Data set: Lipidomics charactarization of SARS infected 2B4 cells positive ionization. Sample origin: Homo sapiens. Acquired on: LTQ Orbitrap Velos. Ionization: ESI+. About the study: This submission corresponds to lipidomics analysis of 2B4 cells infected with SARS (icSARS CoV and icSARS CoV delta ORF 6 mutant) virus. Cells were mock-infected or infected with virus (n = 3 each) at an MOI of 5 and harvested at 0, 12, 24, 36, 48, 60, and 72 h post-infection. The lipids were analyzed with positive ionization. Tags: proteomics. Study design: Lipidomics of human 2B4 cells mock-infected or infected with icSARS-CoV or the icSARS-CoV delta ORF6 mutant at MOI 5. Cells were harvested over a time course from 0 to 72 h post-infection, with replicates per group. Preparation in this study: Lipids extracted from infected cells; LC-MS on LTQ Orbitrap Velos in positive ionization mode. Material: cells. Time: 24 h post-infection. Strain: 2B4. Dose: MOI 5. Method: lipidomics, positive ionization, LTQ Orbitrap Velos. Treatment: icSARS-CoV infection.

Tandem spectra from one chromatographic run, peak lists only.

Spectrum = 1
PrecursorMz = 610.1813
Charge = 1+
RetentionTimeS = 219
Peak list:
355.0679|999
285.0081|394
221.0831|239
299.0603|200
239.0936|141
149.0441|131
281.0498|127
400.9819|91
415.0341|77
418.9921|67
344.9747|58
167.0546|55
91.0570|37
268.9770|31

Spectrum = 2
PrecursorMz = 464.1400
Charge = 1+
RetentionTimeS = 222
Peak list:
404.9371|999
446.0041|389
114.0910|254
438.9984|122
304.3810|117
428.7546|117
377.2853|115
279.0963|111
137.9294|109
396.8921|108
366.8755|101
414.2410|100
418.7603|100
99.9118|96

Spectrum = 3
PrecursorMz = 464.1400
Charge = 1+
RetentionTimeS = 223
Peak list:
447.1188|999
446.1114|270
458.3748|141
415.9423|74
454.8018|38
428.5028|36
419.9650|35
420.7907|31
404.1019|23
431.1090|20
452.7864|19
327.7923|17
429.2852|17
328.9971|16

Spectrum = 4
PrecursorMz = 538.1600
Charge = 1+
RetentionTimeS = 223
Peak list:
301.0572|999
299.0600|889
149.0441|790
417.0318|674
283.0467|629
281.0497|610
300.0607|420
346.9719|374
282.0500|264
167.0544|255
184.0725|238
361.0239|229
151.0406|166
344.9737|160

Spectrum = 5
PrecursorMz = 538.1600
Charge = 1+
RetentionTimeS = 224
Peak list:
521.1155|999
505.0818|363
283.0060|111
520.2953|104
280.9875|76
281.9880|39
521.9955|21
184.0865|13
519.5037|13
301.0784|12
298.9787|12
401.8714|10

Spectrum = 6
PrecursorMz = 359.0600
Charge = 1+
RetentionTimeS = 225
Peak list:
359.0634|999
289.0027|770
287.0052|621
288.0055|448
238.0488|196
91.0570|180
93.0538|113
286.0083|104
272.9708|55
270.9737|42
136.0384|40
270.9877|38
343.0351|32
108.0441|32

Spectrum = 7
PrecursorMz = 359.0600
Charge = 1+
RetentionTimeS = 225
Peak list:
270.9882|999
268.9863|627
341.1861|474
270.0466|311
238.0703|266
224.0196|187
343.1202|152
342.2060|140
289.0597|124
268.0692|110
350.0101|94
315.2034|82
286.9657|73
327.0409|63

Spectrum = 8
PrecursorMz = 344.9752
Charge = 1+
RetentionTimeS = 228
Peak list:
327.1991|999
328.9811|280
326.2218|270
328.1390|126
336.3784|76
283.0786|52
287.3562|47
303.2468|46
175.0876|40
242.2812|36
255.2190|35
317.0833|35
245.1454|33
243.2176|33

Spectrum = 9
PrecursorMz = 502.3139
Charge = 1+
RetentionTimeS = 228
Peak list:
128.9530|999
121.0282|320
210.1483|272
368.1415|254
144.9271|250
369.0485|226
269.8857|223
138.8849|221
403.6924|215
156.9222|208
484.1268|202

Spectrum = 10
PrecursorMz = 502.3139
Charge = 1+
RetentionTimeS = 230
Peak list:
485.3704|999
495.8089|761
484.1755|757
453.4955|340
415.1592|326
281.1057|222
416.9393|213
458.1064|197
493.8882|177
361.2827|164
366.9561|138
365.9052|127
418.0578|119
466.1260|116

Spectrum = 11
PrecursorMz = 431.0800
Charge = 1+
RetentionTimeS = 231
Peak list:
320.8701|999
342.9684|719
318.8756|510
158.9227|143
413.1369|118
340.9744|118
208.8718|102
341.9633|96
360.8380|55
210.9192|43
401.1861|35
321.7234|33
414.1778|32
294.8853|25

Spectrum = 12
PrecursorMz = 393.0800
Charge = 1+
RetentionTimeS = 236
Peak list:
384.1334|999
375.1623|720
384.7976|498
256.8914|362
349.4137|243
376.3671|234
387.7838|187
363.1338|175
239.1850|129
351.3225|108
357.2138|106
370.6923|106
233.1831|86
249.1613|73

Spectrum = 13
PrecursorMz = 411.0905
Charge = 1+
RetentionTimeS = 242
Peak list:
393.1510|999
274.8631|548
369.1189|397
394.1949|352
375.2914|253
400.8468|163
402.0141|150
133.0579|138
407.3709|137
367.1295|121
365.1699|119
382.8538|113
348.3579|95
403.1471|94

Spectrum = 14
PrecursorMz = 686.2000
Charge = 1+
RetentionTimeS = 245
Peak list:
431.0822|999
429.1036|481
430.1439|314
357.1385|123
354.9926|119
343.0348|105
341.0589|94
668.4625|71
356.3234|56
669.3787|54
642.4420|36
447.1846|32
680.1068|26
342.0561|26

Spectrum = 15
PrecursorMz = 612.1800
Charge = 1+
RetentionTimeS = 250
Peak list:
285.0081|999
357.0656|808
287.0052|719
221.0829|668
149.0440|480
286.0084|472
355.0671|453
299.0604|437
402.9783|360
239.0943|318
356.0690|288
301.0577|282
420.9910|255
223.0799|229

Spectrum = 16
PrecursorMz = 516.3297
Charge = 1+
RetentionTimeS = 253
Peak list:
102.1273|999
107.9662|241
158.9626|117
378.8664|55
490.9667|53
413.9004|48
244.0854|46
162.0109|44
280.2318|42
240.9736|41
112.9419|38

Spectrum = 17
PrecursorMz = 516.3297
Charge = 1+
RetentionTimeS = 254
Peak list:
499.2389|999
498.1752|740
379.8181|452
508.1927|217
430.9493|216
481.2771|205
506.8634|189
463.0759|116
480.2474|92
380.9134|82
493.4776|65
488.8791|64
457.1661|60
454.2361|57

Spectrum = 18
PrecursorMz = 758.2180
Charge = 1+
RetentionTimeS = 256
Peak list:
281.0079|999
503.1060|981
429.0893|491
740.4210|209
355.1469|196
340.9758|186
415.0925|118
747.5865|91
265.0261|80
298.7917|80
621.8480|67
622.9695|66
221.0491|65
714.3200|61

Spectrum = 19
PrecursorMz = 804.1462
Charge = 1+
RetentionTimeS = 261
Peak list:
619.6962|999
786.7473|617
618.5746|411
785.9180|366
794.9846|307
760.4311|266
668.7668|240
769.4680|226
717.2258|224
532.0009|208
706.6840|200
667.8964|190
642.3322|184
747.2327|173

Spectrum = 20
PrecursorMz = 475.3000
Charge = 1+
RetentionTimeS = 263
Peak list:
419.2069|999
457.2479|200
458.2344|171
363.1907|124
466.1812|79
445.2639|57
416.2378|55
466.9742|53
415.3302|49
431.2225|33
459.3486|28
453.4375|27
448.8528|22
413.9891|21

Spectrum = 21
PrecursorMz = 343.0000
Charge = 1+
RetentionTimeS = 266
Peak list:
326.9142|999
325.1451|783
326.1064|280
313.0651|267
240.1874|174
243.0637|124
324.1983|111
239.0532|61
297.2210|50
307.0096|47
328.0054|46
292.2557|41
247.2866|40
251.2778|30

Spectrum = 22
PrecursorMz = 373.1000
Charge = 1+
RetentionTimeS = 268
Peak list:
287.0050|999
91.0570|275
285.0080|238
286.0073|137
357.0643|131
270.9716|94
301.0587|75
283.0459|63
149.0423|55
268.9950|55
93.0538|50
266.9839|47
92.0566|36
350.9740|31

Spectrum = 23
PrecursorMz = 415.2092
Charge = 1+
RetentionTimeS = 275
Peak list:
119.0547|999
295.1023|304
406.3355|107
397.2055|106
127.0194|83
277.1526|78
133.0383|77
279.0938|49
398.1989|49
247.1155|35
91.0632|30
327.0193|30
259.1438|22
177.1530|21

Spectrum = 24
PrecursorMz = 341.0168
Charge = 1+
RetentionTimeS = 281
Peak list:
323.1545|999
325.9948|387
322.2078|306
177.0802|297
324.9654|295
133.0303|239
235.0832|198
305.2462|159
324.0893|141
283.1733|126
239.1450|122
332.2939|117
89.0366|111
221.0801|90

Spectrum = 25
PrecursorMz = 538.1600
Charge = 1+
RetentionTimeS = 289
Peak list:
521.1410|999
505.1171|399
520.3596|147
283.0520|119
281.0343|77
521.7678|54
282.0415|41
519.1433|17
529.5175|17
504.2571|14
353.2567|11

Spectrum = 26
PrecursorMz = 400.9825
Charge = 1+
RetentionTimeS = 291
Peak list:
392.6882|999
383.2779|821
384.2268|285
386.0262|257
371.2086|238
300.1402|180
299.1642|116
341.1136|114
382.3618|107
396.8273|94
301.1786|91
365.2460|81
201.1774|55
355.2053|51

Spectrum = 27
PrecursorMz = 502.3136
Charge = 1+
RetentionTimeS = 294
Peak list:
485.2470|999
484.2267|519
361.3235|325
493.5197|187
496.0506|175
415.2150|162
177.0261|127
496.9018|126
397.2108|123
309.0780|107
466.0032|103
459.3154|99
498.5613|99
133.0895|91

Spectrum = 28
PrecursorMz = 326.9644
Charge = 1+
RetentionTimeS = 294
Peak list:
326.9597|999
133.0854|729
98.9839|136
177.1114|107
134.0889|43
174.9920|37
308.0608|36
221.1370|34
221.1015|32
285.0080|32
133.0492|29
310.1539|28
233.0349|27
309.1900|24

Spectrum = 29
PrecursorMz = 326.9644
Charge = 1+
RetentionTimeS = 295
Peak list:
309.1578|999
133.0214|862
250.9672|749
177.0577|523
221.0881|436
89.0682|263
239.0900|230
283.1537|163
310.1494|155
308.1991|104
175.0116|75
265.1854|72
318.1761|66
133.8503|44

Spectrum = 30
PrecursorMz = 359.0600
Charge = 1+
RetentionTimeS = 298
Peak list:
341.1527|999
342.1225|919
270.9585|779
268.9372|588
238.0090|543
269.9973|476
329.0168|309
224.1448|160
315.1100|156
221.0894|123
340.2326|121
289.0133|111
343.0602|107
213.0522|104
